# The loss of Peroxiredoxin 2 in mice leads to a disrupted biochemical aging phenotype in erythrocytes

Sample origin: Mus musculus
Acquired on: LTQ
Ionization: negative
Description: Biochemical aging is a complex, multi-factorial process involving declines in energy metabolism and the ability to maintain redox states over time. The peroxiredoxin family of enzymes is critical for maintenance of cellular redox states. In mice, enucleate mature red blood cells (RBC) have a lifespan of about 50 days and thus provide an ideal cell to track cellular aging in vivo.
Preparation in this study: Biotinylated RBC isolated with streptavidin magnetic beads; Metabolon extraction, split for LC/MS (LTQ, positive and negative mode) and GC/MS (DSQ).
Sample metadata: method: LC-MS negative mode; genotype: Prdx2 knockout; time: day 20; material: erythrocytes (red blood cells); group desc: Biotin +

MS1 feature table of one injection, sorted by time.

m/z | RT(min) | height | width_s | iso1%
217.0 | 5.76 | 5.7e3 | 3 | -
483.2 | 5.76 | 5.7e3 | 6 | -
926.8 | 5.76 | 4.4e3 | 11 | -
384.3 | 5.76 | 4.3e3 | 5 | -
204.2 | 5.76 | 3.0e3 | 3 | -
826.4 | 5.76 | 1.6e4 | 13 | -
298.3 | 5.76 | 1.1e4 | 3 | -
594.0 | 5.76 | 1.0e4 | 5 | -
693.0 | 5.76 | 9.0e3 | 3 | -
292.6 | 5.76 | 8.0e3 | 4 | -
237.2 | 5.76 | 6.7e3 | 5 | -
780.3 | 5.76 | 5.9e3 | 13 | -
413.6 | 5.76 | 5.8e3 | 9 | -
745.6 | 5.76 | 4.0e3 | 4 | -
570.2 | 5.77 | 4.7e3 | 3 | -
222.1 | 5.77 | 3.4e3 | 3 | -
872.1 | 5.78 | 1.3e4 | 6 | -
270.4 | 5.78 | 1.1e4 | 7 | -
606.7 | 5.78 | 9.2e3 | 5 | 57
689.3 | 5.78 | 9.1e3 | 3 | -
421.3 | 5.78 | 6.8e3 | 24 | -
706.9 | 5.78 | 6.5e3 | 4 | -
676.8 | 5.78 | 5.7e3 | 2 | -
362.3 | 5.78 | 5.0e3 | 4 | -
521.5 | 5.78 | 4.4e3 | 5 | -
903.8 | 5.78 | 4.3e3 | 5 | -
492.5 | 5.78 | 3.9e3 | 3 | -
563.7 | 5.78 | 3.6e3 | 3 | -
883.1 | 5.78 | 3.2e3 | 3 | -
645.7 | 5.78 | 1.5e4 | 20 | -
359.3 | 5.78 | 1.5e4 | 10 | -
723.5 | 5.78 | 9.4e3 | 5 | -
622.7 | 5.78 | 8.9e3 | 14 | 55
796.4 | 5.78 | 8.2e3 | 5 | -
236.2 | 5.79 | 1.2e4 | 7 | -
871.5 | 5.79 | 1.1e4 | 6 | -
541.1 | 5.79 | 7.9e3 | 2 | -
510.8 | 5.79 | 7.7e3 | 3 | -
507.7 | 5.79 | 7.3e3 | 6 | -
709.1 | 5.79 | 6.9e3 | 6 | -
